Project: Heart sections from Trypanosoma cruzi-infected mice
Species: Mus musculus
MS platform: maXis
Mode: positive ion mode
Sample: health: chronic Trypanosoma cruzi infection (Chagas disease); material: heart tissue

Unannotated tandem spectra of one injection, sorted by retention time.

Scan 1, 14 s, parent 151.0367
{82.017|28% 86.994|74% 96.991|5% 100.026|44% 101.025|5% 102.021|10% 105.005|100% 106.005|5% 107.001|10% 110.008|7% 114.999|4% 118.036|46% 119.034|6% 120.028|4% 120.042|4% 123.016|96% 125.013|8% 128.020|28% 129.021|7% 133.006|3% 146.031|22% 148.028|6%}

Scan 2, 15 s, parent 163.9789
{85.029|38% 86.034|14% 100.026|15% 103.097|100% 104.042|87% 105.042|16% 121.054|8% 162.117|17%}

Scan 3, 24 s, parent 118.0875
{77.039|10% 91.055|8% 100.116|22% 103.055|10% 116.109|7% 118.089|100%}

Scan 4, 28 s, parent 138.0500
{82.041|15% 83.028|2% 92.026|3% 94.041|33% 95.045|2% 110.036|100% 111.041|4% 112.052|3% 119.037|73% 120.035|6% 138.050|29%}

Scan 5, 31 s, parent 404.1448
{94.041|7% 119.033|3% 136.064|100% 137.047|34% 138.051|6% 167.025|3% 190.955|3% 196.972|2% 268.106|14% 269.087|3%}

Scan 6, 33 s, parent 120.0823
{91.056|47% 92.030|12% 96.051|11% 103.055|75% 105.047|18% 110.038|10% 117.070|11% 120.083|100%}

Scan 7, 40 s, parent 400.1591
{86.096|3% 90.056|32% 93.050|4% 94.041|6% 102.017|2% 113.004|2% 125.014|3% 125.060|2% 127.031|3% 131.053|2% 132.079|56% 133.080|4% 134.079|3% 136.934|2% 137.046|100% 156.939|2% 159.050|2% 184.073|3% 185.104|2% 186.071|2% 212.027|3% 231.053|2%}

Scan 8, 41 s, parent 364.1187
{84.045|4% 87.027|3% 89.006|3% 94.041|5% 110.035|2% 119.038|4% 129.064|2% 130.052|4% 136.064|20% 137.047|100% 138.051|10% 152.058|20% 153.040|2% 162.025|2% 188.080|2% 217.070|7% 220.065|2% 262.072|2% 281.906|3%}

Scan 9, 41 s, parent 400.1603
{86.099|6% 90.056|49% 97.031|12% 114.069|5% 119.038|5% 125.003|3% 132.079|67% 133.082|5% 134.084|4% 136.062|10% 137.048|100% 137.094|4% 143.010|3% 178.091|3% 184.075|6% 186.109|4% 229.022|5% 244.930|3% 245.959|3% 251.029|3% 295.109|5% 357.965|3%}

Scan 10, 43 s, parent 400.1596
{86.071|4% 86.097|4% 87.056|4% 90.057|84% 95.014|5% 104.110|4% 111.048|5% 119.029|5% 120.080|5% 123.042|4% 132.080|100% 136.063|13% 137.047|67% 138.039|4% 138.093|4% 150.063|6% 154.946|4% 185.018|6% 213.946|5% 244.949|7% 269.090|6% 290.020|4%}

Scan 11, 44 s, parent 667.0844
{97.030|11% 123.054|2% 135.051|2% 136.064|100% 137.067|14% 142.051|2% 152.049|2% 168.035|3% 172.949|2% 220.072|3% 250.091|5% 267.059|2% 286.910|3% 288.947|3% 290.935|2% 291.976|4% 304.955|2% 313.994|2% 328.831|2% 348.039|5% 348.072|14% 478.982|3%}

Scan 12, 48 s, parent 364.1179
{84.046|10% 97.032|6% 98.990|2% 102.056|3% 110.036|5% 134.073|3% 136.064|10% 137.047|100% 138.047|3% 148.067|3% 152.059|23% 153.043|4% 190.973|2% 217.066|4%}

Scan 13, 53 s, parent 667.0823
{97.030|14% 119.038|3% 136.063|100% 137.063|3% 142.095|4% 176.034|3% 180.033|3% 200.017|3% 214.041|3% 250.092|3% 299.011|3% 319.907|3% 320.022|4% 347.847|4% 348.072|33% 428.036|3% 432.122|4% 465.942|3% 480.779|3% 502.980|3% 504.850|3% 667.087|6%}

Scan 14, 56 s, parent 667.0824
{97.029|19% 109.000|3% 122.062|3% 125.850|3% 128.988|3% 136.063|100% 137.067|4% 142.094|3% 142.952|3% 222.036|3% 231.044|6% 250.090|4% 288.940|4% 294.013|3% 330.835|3% 347.835|3% 348.071|11% 417.786|3% 445.756|3% 480.960|4% 541.934|3% 591.723|3%}

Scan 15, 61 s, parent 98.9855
{80.977|25% 98.985|100%}

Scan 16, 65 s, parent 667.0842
{97.029|9% 101.009|2% 116.025|3% 119.035|5% 130.052|4% 136.063|100% 137.067|15% 138.025|2% 149.016|2% 153.031|3% 178.069|2% 185.040|3% 204.034|5% 222.055|4% 223.018|2% 320.022|3% 348.075|11% 357.917|3% 388.848|2% 412.754|2% 428.037|2% 443.895|3%}

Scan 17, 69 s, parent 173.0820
{81.033|11% 84.055|13% 84.962|100% 93.062|10% 98.987|16% 100.030|9% 102.972|11% 104.009|12% 118.916|11% 119.954|9% 121.974|15% 126.922|10% 142.943|10% 154.947|7% 162.010|12%}

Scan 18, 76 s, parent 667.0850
{85.064|4% 87.046|3% 97.029|15% 98.985|3% 126.072|4% 130.983|2% 136.007|3% 136.063|100% 137.066|11% 138.071|3% 222.039|4% 252.071|3% 258.983|3% 261.066|6% 278.039|3% 328.962|3% 348.073|24% 377.369|4% 384.919|3% 413.919|3% 442.420|3% 503.253|3%}

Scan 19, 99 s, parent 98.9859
{80.976|30% 98.986|100%}

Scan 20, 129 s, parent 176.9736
{85.069|11% 90.955|12% 90.991|9% 91.057|44% 94.069|5% 102.949|12% 105.003|12% 105.072|19% 106.993|24% 125.969|9% 130.067|100% 131.004|11% 131.064|11% 132.172|6% 133.005|17% 135.005|16% 136.005|5% 136.075|9% 147.986|9% 153.959|8% 156.026|10% 158.062|25%}

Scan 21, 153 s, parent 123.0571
{78.037|11% 80.052|90% 96.045|19% 123.058|100%}

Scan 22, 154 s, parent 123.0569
{80.052|47% 81.475|5% 96.045|25% 123.057|100%}

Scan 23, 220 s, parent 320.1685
{79.055|35% 86.098|100% 98.984|33% 102.092|53% 103.059|25% 104.115|34% 117.072|32% 146.997|25% 184.075|74% 196.935|24% 198.089|27% 199.939|75% 201.929|25% 223.989|26% 225.997|47% 228.766|25% 231.931|40% 231.959|39% 256.023|67% 259.014|45% 273.002|44% 276.016|37%}

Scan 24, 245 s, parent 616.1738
{86.094|4% 95.085|4% 98.986|3% 124.999|10% 184.075|16% 240.096|3% 262.931|2% 470.118|2% 482.118|5% 483.126|10% 484.129|7% 496.152|8% 497.145|31% 498.147|100% 499.151|35% 500.156|4% 555.168|8% 557.160|59% 558.164|35% 559.171|4% 614.182|8% 616.177|45%}

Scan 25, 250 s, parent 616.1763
{86.099|10% 93.073|4% 125.000|10% 133.071|4% 184.075|13% 203.100|3% 226.052|4% 468.109|5% 483.127|23% 484.134|9% 485.145|7% 495.148|5% 496.156|9% 497.141|30% 498.147|100% 499.155|43% 500.158|4% 555.163|3% 557.163|75% 558.171|28% 614.174|9% 616.179|37%}

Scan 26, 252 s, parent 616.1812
{86.099|6% 98.985|4% 101.066|3% 109.880|3% 116.986|4% 119.090|4% 184.074|20% 471.132|4% 482.114|4% 483.124|17% 484.131|5% 495.145|5% 496.164|8% 497.146|29% 498.150|100% 499.155|30% 500.151|4% 555.174|5% 557.165|60% 558.167|24% 559.178|4% 616.178|46%}

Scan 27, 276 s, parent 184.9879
{102.100|14% 104.953|10% 116.974|100% 118.967|7% 120.962|15% 124.043|12% 126.971|21% 138.099|10% 158.091|9% 168.985|12%}

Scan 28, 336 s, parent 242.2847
{91.056|9% 95.023|11% 113.019|55% 114.019|16% 124.083|15% 129.050|53% 130.048|36% 131.022|10% 137.044|16% 145.041|9% 147.040|18% 159.088|13% 160.051|12% 176.119|11% 184.099|11% 210.881|11% 217.122|13% 223.159|10% 242.283|100%}

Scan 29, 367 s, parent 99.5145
{74.938|7% 84.948|14% 88.005|66% 92.946|16% 93.960|12% 96.903|13% 97.012|100% 97.046|13% 98.010|13%}

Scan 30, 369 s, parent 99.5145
{85.935|21% 88.007|38% 93.956|8% 95.092|5% 97.012|100% 98.007|14%}
